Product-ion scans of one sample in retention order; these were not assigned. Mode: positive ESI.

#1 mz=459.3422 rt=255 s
# intense
459.3416
# moderate
95.0567,109.0724,133.0761,137.1094,145.0779,161.1110,285.1736,287.1868,441.3320

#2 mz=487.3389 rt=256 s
# intense
173.1123,487.3358
# moderate
187.1289,189.1449,233.1371,261.1335,269.1767,315.1837,469.3298,485.3200

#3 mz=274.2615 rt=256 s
# intense
274.2614
# moderate
256.2502
# faint
70.0302,88.0456,102.0633,105.0431,106.0580,230.2325

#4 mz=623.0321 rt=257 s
# intense
540.0045,623.0327
# moderate
331.9444,393.9636,413.9709,415.9671,455.9842,475.9905,477.9860,558.0155

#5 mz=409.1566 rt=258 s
# intense
409.1572
# faint
107.0584,131.0592,285.0947,407.1928

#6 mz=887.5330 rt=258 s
# intense
409.1567
# moderate
285.1733,410.1588,411.2814,412.2868,429.2944,430.2996
# faint
129.0304,379.2012,413.2902

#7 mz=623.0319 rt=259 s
# intense
540.0040,623.0311
# moderate
331.9442,393.9638,413.9718,415.9666,455.9833,475.9901,477.9854,558.0154

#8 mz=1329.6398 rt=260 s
# intense
279.0946,415.3151,433.3258,595.3839
# moderate
147.0423,163.0389,243.0706,289.2047,309.1071,434.3282

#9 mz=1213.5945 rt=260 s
# intense
163.0387,325.1013,415.3148,433.3242,595.3832
# moderate
145.0274,289.2037,295.0905,416.3191,434.3272

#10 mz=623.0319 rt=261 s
# intense
540.0040,623.0317
# moderate
331.9436,393.9648,413.9711,415.9662,455.9831,475.9901,477.9849,558.0154

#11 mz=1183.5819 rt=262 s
# intense
163.0392,295.0910,415.3144,433.3252
# moderate
133.0248,289.2048,325.1009,416.3185,434.3313,595.3862

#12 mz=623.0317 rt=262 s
# intense
540.0046,623.0324
# moderate
393.9639,413.9709,415.9672,455.9835,475.9904,477.9860,541.0063,558.0156

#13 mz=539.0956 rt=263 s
# intense
184.0540,539.0962
# moderate
104.0784
# faint
124.9746,185.0573,257.0307,270.0390,286.0363,520.3380,521.3416

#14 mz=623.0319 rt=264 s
# intense
540.0042,623.0320
# moderate
393.9647,413.9703,415.9666,455.9839,475.9909,477.9853,541.0068,558.0161

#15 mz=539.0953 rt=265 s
# intense
184.0542,539.0958
# faint
86.0676,104.0792,124.9741,185.0561,257.0321,270.0392,286.0356,520.3376

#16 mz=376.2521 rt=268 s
# intense
376.2516
# moderate
209.1112,275.1627,292.1906,293.1757,302.1765
# faint
126.0297,218.1125,303.1797,358.2399

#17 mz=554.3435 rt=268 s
# intense
184.0539
# moderate
104.0792,424.2046
# faint
185.0570,256.0821,312.1100,406.1912,425.2076,511.3391,520.3401

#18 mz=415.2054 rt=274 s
# intense
119.0595
# moderate
107.0581,120.0632,135.0557
# faint
91.0251,95.0570,133.0416,157.0783,161.1096,187.1315

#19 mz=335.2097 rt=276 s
# intense
335.2119
# moderate
333.1964
# faint
105.0425,133.0762,202.0950

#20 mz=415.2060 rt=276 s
# intense
119.0594,147.0945,253.1820,271.1934
# moderate
133.0766,135.0566,157.0797,159.0942,175.0928,254.1840

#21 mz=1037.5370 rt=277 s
# intense
1037.5363
# faint
84.9987,129.0296,147.0433,253.1793,293.1061,397.3005,398.3091,1035.0254,1035.5404

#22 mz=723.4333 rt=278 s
# intense
253.1807
# moderate
129.0298,147.0421,157.0788,184.0548,254.1857,271.1921,579.3145,721.4139,723.4352

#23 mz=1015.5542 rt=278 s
# intense
129.0295,147.0421,239.0761,253.1811,257.0894,271.1927,293.1117,397.3032,415.3152
# moderate
275.0990

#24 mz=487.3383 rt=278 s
# intense
485.3213,487.3388
# moderate
175.1289,187.1314,189.1440,199.1280,451.3132,452.3177,467.3098,469.3252

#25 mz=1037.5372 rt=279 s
# intense
1037.5352
# faint
84.9987,125.0690,239.0794,275.0967,293.1132,397.3080,415.3201,416.3186,891.4899

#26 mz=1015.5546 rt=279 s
# intense
129.0300,147.0428,239.0764,253.1824,257.0891,271.1929,293.1112,397.3039,415.3148
# moderate
398.3069

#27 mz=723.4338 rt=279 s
# intense
253.1818
# moderate
129.0294,147.0435,184.0536,254.1825,271.1942,579.3195,721.4168,723.4348
# faint
157.0789

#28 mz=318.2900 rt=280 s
# intense
282.2653
# moderate
95.0568,252.2543,254.2707,264.2558,265.2361,270.2668,283.2706,300.2738,318.2888

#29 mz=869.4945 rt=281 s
# intense
129.0296,147.0421,253.1825,271.1937,397.3040
# moderate
84.9977,239.0783,254.1857,415.3151,869.4951

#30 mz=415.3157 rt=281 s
# intense
253.1803,271.1927
# moderate
107.0577,119.0598,133.0778,147.0953,157.0791,159.0959,171.0961,254.1861

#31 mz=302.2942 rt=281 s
# intense
302.2941
# moderate
284.2821
# faint
102.0628,106.0607,229.0601

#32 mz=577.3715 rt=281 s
# intense
253.1816
# moderate
125.0704,147.0939,157.0780,161.1120,171.0960,254.1844,271.1934,433.2527,577.3724

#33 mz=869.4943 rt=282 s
# intense
129.0295,253.1812,271.1918,397.3036
# moderate
147.0418,239.0760,254.1853,293.1117,415.3158,869.4912

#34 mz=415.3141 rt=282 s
# intense
119.0593,253.1803
# moderate
109.0733,135.0568,147.0943,157.0780,159.0951,271.1929
# faint
107.0581,120.0630

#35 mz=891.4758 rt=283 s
# intense
891.4746
# moderate
184.0535
# faint
333.1638,437.1866,439.1963

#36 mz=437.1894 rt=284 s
# intense
437.1883
# moderate
147.0954,189.1463
# faint
91.0238,107.0607,109.0733,137.1147,169.0796,203.1615,249.1677

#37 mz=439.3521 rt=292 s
# intense
191.1603,203.1614
# moderate
121.0751,133.0771,135.0929,147.0940,189.1438,204.1641,249.1687,437.1882

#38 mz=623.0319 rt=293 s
# intense
540.0042,623.0314
# moderate
331.9449,393.9643,413.9719,415.9667,455.9832,475.9893,477.9867,558.0146

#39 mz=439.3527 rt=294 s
# intense
191.1607,203.1615
# moderate
107.0584,121.0749,133.0762,135.0923,149.1079,189.1454,204.1647,437.1891

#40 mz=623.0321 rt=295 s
# intense
540.0040,623.0317
# moderate
331.9443,393.9647,413.9715,415.9672,455.9836,475.9906,477.9852,558.0154

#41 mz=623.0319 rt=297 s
# intense
540.0049,623.0319
# moderate
331.9446,393.9646,413.9709,415.9648,455.9825,475.9911,477.9860,558.0157

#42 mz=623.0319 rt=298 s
# intense
540.0043,623.0311
# moderate
331.9439,393.9629,413.9713,415.9657,455.9825,475.9892,477.9854,558.0155

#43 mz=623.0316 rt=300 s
# intense
540.0038,623.0321
# moderate
393.9639,413.9707,415.9657,455.9823,475.9905,477.9855,541.0069,558.0145

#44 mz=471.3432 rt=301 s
# intense
175.1286,189.1461,471.3423
# moderate
95.0565,133.0755,135.0922,147.0943,187.1297,199.1301,425.3361

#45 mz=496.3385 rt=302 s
# intense
184.0538
# moderate
104.0786,493.3235,494.3299,496.3412
# faint
124.9744,185.0558,313.2638,325.2719,437.2602

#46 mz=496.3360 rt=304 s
# intense
184.0545
# moderate
104.0806,325.2664,493.3199,496.3412
# faint
147.0949,185.0559,449.3269,478.3334,494.3215

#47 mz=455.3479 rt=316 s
# intense
119.0579,121.0748,135.0938,145.0766,147.0924,161.1086,175.1282,187.1311,189.1440,203.1617

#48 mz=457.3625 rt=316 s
# intense
457.3631
# moderate
95.0564,109.0737,119.0592,121.0747,135.0929,147.0941,175.1292,187.1284,203.1621

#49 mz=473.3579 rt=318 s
# intense
471.3394,473.3604
# moderate
147.0942,175.1281,189.1453,191.1612,235.1509,273.1718,288.1972,329.2371

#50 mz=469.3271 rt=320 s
# intense
469.3267
# moderate
189.1452,233.1383,423.3196,467.3080
# faint
119.0597,135.0934,217.1409,271.1927,424.3223

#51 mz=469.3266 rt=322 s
# intense
469.3261
# moderate
119.0587,133.0782,147.0938,175.1279,189.1428,207.1554,217.1439,423.3233,467.3074

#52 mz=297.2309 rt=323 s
# intense
183.1174
# moderate
81.0392,93.0399,95.0561,109.0731,135.0909,153.1051,169.1393,184.1197,251.2233

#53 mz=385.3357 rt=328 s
# intense
268.2867,310.3000
# moderate
95.0567,97.0357,97.0719,269.2905,292.2878,311.2979,385.3356
# faint
293.2888

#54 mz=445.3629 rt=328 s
# intense
191.0874,287.1877,427.3514,445.3616
# moderate
95.0566,109.0738,173.0766,175.0911,409.3426,428.3567

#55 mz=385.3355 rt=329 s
# intense
268.2866,310.2995
# moderate
95.0563,97.0359,269.2906,292.2885,311.2970,385.3343
# faint
149.1099,293.2853

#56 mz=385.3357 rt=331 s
# intense
268.2870,310.2997
# moderate
103.0223,149.1100,269.2906,292.2889,293.2895,311.2987,385.3342
# faint
97.0720

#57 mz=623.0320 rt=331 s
# intense
540.0042,623.0314
# moderate
393.9642,413.9707,415.9675,455.9828,475.9896,477.9856,541.0094,558.0153

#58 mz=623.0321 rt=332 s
# intense
540.0042,623.0321
# moderate
393.9640,413.9723,415.9671,455.9832,475.9905,477.9853,541.0066,558.0154

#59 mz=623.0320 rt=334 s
# intense
540.0045,623.0323
# moderate
331.9445,393.9643,413.9707,415.9660,455.9819,475.9904,477.9862,558.0156

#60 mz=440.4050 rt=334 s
# intense
283.2512,340.3126
# moderate
95.0560,121.0763,135.0930,159.0962,163.1270,300.2784,341.3182,440.4041

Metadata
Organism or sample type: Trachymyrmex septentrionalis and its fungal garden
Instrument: impact HD
This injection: extract: dichloromethane:methanol 2:1; material: fungus garden; chamber: top; latitude and longitude as deposited: 39.75 N, 74.58 W
Data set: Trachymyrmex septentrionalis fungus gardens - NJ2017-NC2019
